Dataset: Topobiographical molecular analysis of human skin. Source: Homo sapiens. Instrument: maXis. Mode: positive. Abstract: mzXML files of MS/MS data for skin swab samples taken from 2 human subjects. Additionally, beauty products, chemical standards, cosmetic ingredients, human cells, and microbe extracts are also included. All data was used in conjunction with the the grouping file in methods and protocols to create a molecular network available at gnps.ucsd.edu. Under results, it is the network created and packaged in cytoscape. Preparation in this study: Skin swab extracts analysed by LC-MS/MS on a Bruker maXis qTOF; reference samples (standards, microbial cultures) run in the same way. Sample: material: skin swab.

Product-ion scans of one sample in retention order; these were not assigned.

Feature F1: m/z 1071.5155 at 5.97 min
93.073 33
107.091 34
109.068 36
157.106 56
158.105 33
165.065 33
171.121 34
178.074 34
209.133 60
215.148 33
220.123 36
224.156 36
245.134 34
281.104 34
301.186 37
316.982 34
389.252 57
423.170 41
449.265 69
453.992 36
509.271 36
509.305 44
531.268 46
543.323 43
569.307 41
591.285 37
592.295 41
652.332 69
711.342 49
771.353 100
891.393 71
1011.443 36
1067.507 81
1067.654 46
1068.516 39
1069.485 50

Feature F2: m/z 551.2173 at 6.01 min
105.033 33
106.037 4
125.098 2
134.105 2
135.118 2
149.060 100
149.104 2
150.064 12
186.118 2
193.086 50
193.128 3
194.091 8
205.090 3
209.159 3
211.099 3
233.067 2
257.100 2
277.224 3
330.042 2
337.117 2
341.100 13
342.103 2
343.097 3
352.139 2
385.128 11
395.267 2
397.227 3
419.134 3
431.749 3
447.828 3
459.278 3
462.864 2
486.814 2
501.337 3
502.330 2
529.000 3

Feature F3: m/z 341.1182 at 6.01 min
105.034 48
105.068 4
117.000 5
119.089 6
124.043 6
129.051 5
131.081 4
135.044 5
139.924 5
149.031 6
149.063 6
162.797 5
163.076 100
164.079 12
175.005 5
177.163 5
193.117 6
229.194 5
239.125 5
257.113 4
267.143 5
281.254 4
296.083 5
298.274 8
300.165 5
303.166 5
305.247 5
306.238 7
307.210 6
311.690 4
321.273 5
323.232 4
323.261 5
325.295 5
339.105 13

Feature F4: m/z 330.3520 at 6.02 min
91.054 7
105.035 45
106.039 10
120.063 8
123.115 7
149.005 9
149.060 100
149.091 7
150.061 8
160.988 7
167.105 7
179.106 6
197.041 8
203.184 4
209.116 6
211.206 7
218.195 8
223.139 7
235.239 6
258.131 9
282.309 12
283.141 7
294.315 6
297.028 7
312.326 60
313.084 8
313.324 17
317.191 7
328.319 9

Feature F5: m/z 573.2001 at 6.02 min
119.088 10
121.028 10
139.079 13
159.041 12
173.098 11
185.146 10
187.102 13
192.159 11
219.142 11
223.068 11
233.076 30
245.037 10
245.221 12
251.229 12
254.140 12
261.109 15
276.195 11
317.176 10
321.219 11
327.212 10
329.154 14
337.108 25
339.281 12
362.122 18
365.133 100
366.138 11
385.079 10
403.193 12
404.200 12
417.739 11
449.706 13
528.986 11
537.397 16
543.229 11
565.296 11
571.328 20

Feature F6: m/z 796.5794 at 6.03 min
104.009 31
105.035 31
107.079 29
120.838 38
123.082 31
125.098 40
133.088 29
147.115 33
163.076 31
165.093 38
177.089 32
177.139 29
207.125 33
229.104 29
233.064 32
233.191 83
277.220 33
291.170 35
342.214 39
351.188 43
365.132 50
395.904 31
417.211 31
448.228 32
470.251 29
473.028 36
485.293 31
493.307 33
507.217 29
515.111 32
520.283 46
524.272 31
527.044 33
648.298 32
761.490 35
779.515 100

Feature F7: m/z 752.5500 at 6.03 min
105.033 59
108.087 37
119.085 41
120.050 39
121.063 41
121.098 37
124.048 39
147.081 41
199.055 39
205.132 41
210.008 45
233.191 100
234.197 43
243.021 43
283.134 41
287.133 39
297.135 46
337.142 39
343.690 37
362.122 41
394.196 37
401.255 39
402.200 43
425.718 41
455.251 45
482.341 37
484.728 43
493.894 48
515.671 39
524.250 39
570.304 43
583.259 77
583.792 39
613.304 46
735.489 75
736.475 55

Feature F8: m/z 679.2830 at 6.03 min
105.031 9
110.974 6
119.083 5
124.993 5
165.081 6
191.080 5
202.012 5
232.251 5
243.086 5
252.008 5
263.071 5
268.171 5
282.165 5
285.176 5
287.204 6
318.942 5
319.190 9
337.106 36
337.207 15
338.104 11
339.203 5
351.183 9
352.184 8
365.136 100
366.137 26
367.133 8
377.217 6
379.214 5
399.107 7
456.389 5
459.188 5
495.216 5
660.556 5
661.344 7
676.333 9
677.344 6

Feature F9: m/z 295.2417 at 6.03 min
89.110 7
91.055 6
95.084 11
99.079 15
105.070 7
109.102 7
121.099 11
130.074 7
135.120 11
136.934 7
147.117 9
149.094 10
149.133 21
151.108 21
159.119 7
161.131 8
163.112 13
163.146 10
179.001 7
179.142 100
180.146 12
195.142 8
199.145 10
207.141 7
209.157 7
219.211 7
221.158 7
235.172 23
235.996 14
236.207 7
237.222 16
241.198 11
257.090 8
259.202 9
277.214 60
278.217 16

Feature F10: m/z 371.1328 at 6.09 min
105.033 100
106.037 7
150.981 5
153.994 5
161.134 6
163.076 78
164.077 20
165.079 10
181.010 6
192.986 5
197.155 6
203.986 5
209.024 5
226.036 5
237.012 5
253.012 6
256.030 6
262.996 10
265.023 5
270.213 7
271.025 5
281.204 5
295.041 9
297.042 5
309.095 14
310.093 23
311.060 12
316.005 6
317.853 6
319.022 6
354.337 5
368.145 8
369.110 16

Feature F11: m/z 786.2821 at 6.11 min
105.033 29
150.086 9
160.988 11
163.073 11
164.081 8
167.082 8
177.126 8
178.998 21
195.119 8
215.019 13
238.035 8
276.165 8
310.070 8
322.052 15
337.207 9
340.079 13
341.069 8
345.170 8
362.118 9
369.209 8
383.212 8
387.291 8
412.380 8
443.135 8
443.229 8
444.096 100
445.098 16
446.096 9
447.227 19
462.105 39
463.105 25
464.108 11
467.216 9
485.116 8
496.358 8
605.313 10

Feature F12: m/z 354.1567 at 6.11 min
105.034 100
106.038 23
142.001 19
163.076 69
181.036 22
185.146 19
199.044 23
244.085 18
253.180 21
266.247 18
293.122 57
294.116 33
295.126 19
303.077 15
319.216 19
325.366 22
332.655 18
339.288 19
342.670 18
351.161 24
352.213 19
352.249 18
352.282 17

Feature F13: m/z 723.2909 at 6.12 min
362.125 3
381.111 100
382.112 25
383.113 11

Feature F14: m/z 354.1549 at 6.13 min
95.084 17
105.033 100
106.042 26
163.020 23
163.073 36
164.027 18
175.149 18
177.097 17
185.040 17
199.094 16
221.062 17
231.173 17
287.271 17
293.123 38
297.093 16
307.077 17
317.212 17
333.018 20
335.289 19
339.262 17
343.159 16
352.258 17

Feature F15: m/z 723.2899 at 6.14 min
153.125 3
333.188 3
373.264 3
381.110 100
382.112 23
383.111 17
384.112 4
482.000 2

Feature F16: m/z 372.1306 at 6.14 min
97.097 6
105.033 98
106.038 14
133.100 6
140.117 6
142.131 6
152.997 6
163.075 100
164.083 9
191.011 8
192.989 6
204.987 6
224.004 6
235.779 8
247.002 6
254.023 6
275.044 7
294.027 6
297.039 10
309.090 18
311.052 6
315.041 6
333.236 6
335.264 6
335.854 6
336.328 6
354.335 11
355.336 8
356.067 6
364.039 7
370.111 60
370.188 6

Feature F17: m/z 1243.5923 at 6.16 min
120.057 32
131.087 26
169.101 30
199.142 26
203.084 26
209.134 28
235.151 28
264.165 25
281.130 25
287.177 38
333.181 32
339.215 26
381.254 42
497.289 26
502.296 29
552.098 25
561.318 33
621.345 27
622.764 25
681.362 42
786.236 27
823.377 40
883.417 40
944.420 46
1005.451 33
1051.887 25
1063.470 41
1064.483 82
1065.478 33
1123.480 100
1124.482 48
1125.466 36
1183.504 52
1184.505 50
1185.533 28
1239.581 40

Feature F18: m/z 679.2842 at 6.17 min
161.096 3
163.074 3
207.099 3
337.105 43
338.109 16
365.135 100
366.139 23
367.140 8

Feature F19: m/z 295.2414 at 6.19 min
95.084 5
105.071 7
107.087 4
109.104 6
123.116 5
125.094 13
133.102 7
135.114 6
137.101 5
137.132 7
147.118 10
149.133 8
151.112 33
153.090 4
161.133 17
163.148 13
165.126 5
171.119 6
175.147 5
177.163 10
184.133 5
193.121 4
207.137 6
217.196 6
221.156 7
231.207 6
241.192 13
245.230 7
249.222 15
259.205 8
260.207 5
261.220 6
277.216 100
278.219 19
279.227 8
293.205 5

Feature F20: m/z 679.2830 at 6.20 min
93.068 2
106.038 2
243.012 2
319.191 3
335.148 3
335.180 2
337.105 37
338.109 9
338.198 2
365.136 100
366.139 15
367.141 5
387.295 2
483.228 2
677.357 2

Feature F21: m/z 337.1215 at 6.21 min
91.053 7
98.977 6
119.015 7
126.098 6
127.118 8
133.096 7
163.056 7
168.997 6
175.146 6
181.099 8
209.064 9
221.124 6
226.033 6
227.174 7
246.034 6
247.158 9
263.248 9
275.155 9
276.208 6
293.223 6
295.166 8
298.174 6
299.160 7
302.184 9
303.090 7
303.240 7
312.133 6
316.225 7
319.049 6
320.199 6
321.235 7
321.280 7
323.375 6
335.123 100
335.212 11

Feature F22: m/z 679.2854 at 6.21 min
319.195 4
335.220 3
337.104 28
338.108 7
339.106 3
365.136 100
366.137 21
367.142 6

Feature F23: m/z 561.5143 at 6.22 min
93.068 62
108.087 68
133.060 76
143.084 62
147.081 68
157.159 62
165.137 62
167.108 73
203.169 71
211.113 62
219.109 62
220.135 62
227.158 68
229.056 68
233.188 68
270.132 62
272.999 68
283.268 62
295.188 65
303.191 68
337.102 100
349.141 62
379.241 68
391.241 62
393.202 68
395.228 76
395.263 68
395.334 65
427.254 65
480.482 65
498.487 62
499.478 79
502.277 68
512.232 65
558.401 68
559.477 76

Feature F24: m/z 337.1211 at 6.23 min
143.105 18
149.059 26
181.128 18
221.139 19
223.977 19
245.071 17
256.227 19
257.112 19
257.141 17
262.223 19
267.075 18
288.209 18
291.218 17
293.247 20
295.153 21
297.162 19
301.203 22
318.239 19
335.123 100

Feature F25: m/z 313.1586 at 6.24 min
91.055 8
93.070 7
97.103 9
105.033 26
106.033 8
106.073 8
109.067 8
119.085 7
126.058 7
127.111 7
133.103 7
138.097 7
138.135 8
148.122 8
149.022 29
149.060 100
150.027 14
150.062 19
167.035 7
167.102 7
167.147 10
176.156 8
187.099 8
198.030 7
201.153 7
211.159 7
245.230 7
276.115 8
277.212 13
279.244 7
290.207 9
293.155 7
295.177 5
295.223 13
296.237 10
311.202 7

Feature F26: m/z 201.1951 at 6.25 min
97.066 12
97.969 14
97.994 17
101.058 15
103.075 92
104.082 12
107.085 12
108.997 12
109.100 14
116.075 14
117.091 100
121.103 25
124.119 15
129.087 15
131.103 40
135.115 18
139.109 15
158.963 12
159.134 13
160.066 14
161.094 14
163.145 17
165.091 13
176.978 15
181.150 12
183.111 12
183.177 20
184.176 12
191.058 14

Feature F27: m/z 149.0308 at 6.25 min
105.033 100
107.087 14
121.029 27
122.030 24
143.148 14
147.115 15

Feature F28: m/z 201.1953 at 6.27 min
95.083 20
97.103 12
97.990 16
101.058 13
103.076 100
104.079 15
108.087 10
109.100 25
110.102 23
111.076 10
111.116 10
117.091 72
122.106 17
123.117 26
129.094 12
131.107 15
135.118 13
141.074 13
143.105 15
145.121 22
149.113 10
159.140 19
160.139 11
161.013 11
163.149 14
164.149 22
165.165 11
168.101 13
173.098 12
176.970 14
180.105 12
181.157 18
183.169 22
184.170 10
188.115 10
193.108 12

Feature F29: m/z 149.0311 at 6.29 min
93.035 9
101.878 4
105.033 8
106.032 5
115.959 4
121.029 100
122.032 8
126.966 4
145.127 4
147.114 7

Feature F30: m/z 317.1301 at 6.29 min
92.024 6
105.033 41
106.038 7
107.067 7
123.007 9
128.064 7
128.149 6
131.038 8
136.964 7
147.107 8
149.061 100
150.060 17
151.097 14
175.007 7
179.005 7
189.114 7
195.017 9
223.020 7
223.044 9
236.091 9
245.046 7
253.222 7
261.043 9
267.062 7
279.104 8
288.114 7
288.138 9
289.016 8
297.069 8
298.074 8
299.058 7
299.274 7
300.206 8
302.148 9
302.225 8
315.196 7

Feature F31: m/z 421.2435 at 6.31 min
126.129 6
132.975 5
141.088 5
141.114 14
143.072 6
149.023 5
167.102 5
173.095 5
176.986 5
207.036 5
221.959 6
233.225 5
239.971 11
257.221 5
264.162 5
265.119 5
271.162 6
273.176 5
278.029 6
290.177 5
316.147 6
317.173 5
319.052 5
319.280 5
331.220 6
335.200 4
341.089 6
341.266 100
342.269 31
343.271 7
356.221 5
358.186 5
365.140 5
383.157 6
405.256 5
419.273 7

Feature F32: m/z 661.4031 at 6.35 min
99.044 8
111.080 6
133.105 7
134.091 6
163.101 6
177.174 7
194.137 6
199.128 7
234.148 9
243.092 7
246.140 7
289.107 6
293.966 6
295.194 6
313.289 6
314.269 6
318.140 6
319.162 6
319.228 6
325.129 7
325.205 7
335.187 7
339.218 7
347.216 7
363.259 10
365.064 6
365.135 100
392.658 6
423.317 7
493.293 7
572.399 8
628.479 7
640.469 7
641.904 6
658.427 6
659.440 13

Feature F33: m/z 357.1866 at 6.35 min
91.056 5
95.088 3
104.846 4
105.034 29
106.036 3
117.069 4
119.047 10
125.029 3
163.076 100
164.081 3
168.114 3
168.986 3
175.155 4
177.092 24
178.099 5
195.030 4
199.125 3
209.121 3
228.172 4
231.155 3
253.260 3
277.211 5
287.160 4
295.227 3
297.282 3
319.241 3
324.280 3
330.186 3
355.118 3
355.287 5

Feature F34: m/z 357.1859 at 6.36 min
91.057 3
105.033 26
105.127 3
107.050 4
111.116 4
119.048 11
120.057 3
135.116 3
152.117 3
162.908 3
163.075 100
167.105 4
177.090 23
178.094 5
179.021 3
185.121 3
195.144 3
196.165 3
252.235 3
273.146 4
276.833 3
277.217 4
291.194 4
295.236 2
296.237 4
319.232 3
321.048 4
335.708 4
340.223 3
343.255 3
355.238 3
355.283 10

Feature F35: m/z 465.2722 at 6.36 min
110.102 4
123.080 5
133.062 5
137.092 5
143.081 4
147.085 5
160.990 4
163.122 6
165.096 5
173.100 5
194.123 5
231.213 6
233.127 4
264.019 5
301.144 5
319.180 6
320.062 4
362.167 4
363.297 5
365.324 4
369.221 5
371.153 5
384.903 5
385.292 100
386.296 16
396.200 4
420.181 9
429.303 5
431.295 5
435.169 4
437.195 6
438.285 5
443.202 6
462.346 4
463.299 14
463.769 5

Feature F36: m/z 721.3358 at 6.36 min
99.082 6
117.067 6
118.840 6
118.915 6
119.082 7
133.085 6
135.116 6
143.084 6
145.105 8
149.096 6
159.079 8
163.152 6
167.079 7
175.100 6
195.086 8
205.024 6
242.160 7
247.205 7
257.116 6
273.100 7
287.170 10
320.215 6
336.138 7
365.135 79
366.134 22
367.176 6
379.149 100
380.155 21
381.151 6
417.243 6
421.176 6
444.358 7
461.231 8
564.388 6
683.441 7
719.490 8

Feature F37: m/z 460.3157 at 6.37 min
97.068 10
107.083 9
129.056 8
134.066 9
134.108 8
135.123 9
137.133 10
149.040 9
151.113 10
155.069 10
165.105 9
169.193 8
183.103 12
195.119 17
205.121 10
215.090 10
237.161 8
243.167 10
257.246 8
275.275 11
281.244 10
295.163 9
297.165 10
298.140 8
315.179 9
317.183 10
331.141 13
363.273 10
363.312 100
364.315 19
369.171 14
376.157 13
399.131 8
427.771 10
442.328 9
457.307 9

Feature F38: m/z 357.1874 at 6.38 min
91.052 4
96.935 3
104.991 3
105.033 36
119.048 19
120.052 10
143.879 3
161.129 3
163.075 100
164.073 3
177.091 26
186.045 4
191.069 3
205.152 3
217.124 3
221.118 3
224.126 3
227.056 4
236.069 4
241.122 4
259.210 3
267.260 3
276.995 3
280.234 4
293.206 5
319.224 4
322.107 4
325.183 4
325.226 4
332.155 3
338.362 4
343.145 3
343.200 3
355.098 3
355.280 6

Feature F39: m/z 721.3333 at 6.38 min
104.066 6
121.065 7
133.086 7
146.089 6
147.083 7
155.082 6
177.108 8
186.105 7
197.127 7
198.063 7
207.111 7
243.105 6
243.142 6
295.201 6
310.126 6
363.165 9
365.137 65
366.140 20
367.135 12
379.150 100
380.152 21
381.154 6
418.715 6
421.825 6
423.280 7
469.755 6
509.243 6
567.335 6
591.330 6
648.718 7
690.936 6
705.467 8
706.483 9
707.503 6
718.589 6
719.487 6

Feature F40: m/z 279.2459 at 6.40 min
95.084 8
97.066 6
107.087 8
109.098 9
115.074 6
119.083 7
121.029 11
121.102 14
123.116 7
135.076 9
135.119 20
137.101 7
137.135 13
139.148 11
141.124 10
149.022 100
149.097 11
149.136 11
153.128 38
154.132 6
156.892 7
173.129 13
179.071 7
179.142 6
205.104 6
216.184 6
219.209 9
233.228 8
238.071 7
243.209 12
245.222 8
251.238 25
260.205 6
261.224 15
277.091 7
277.150 6
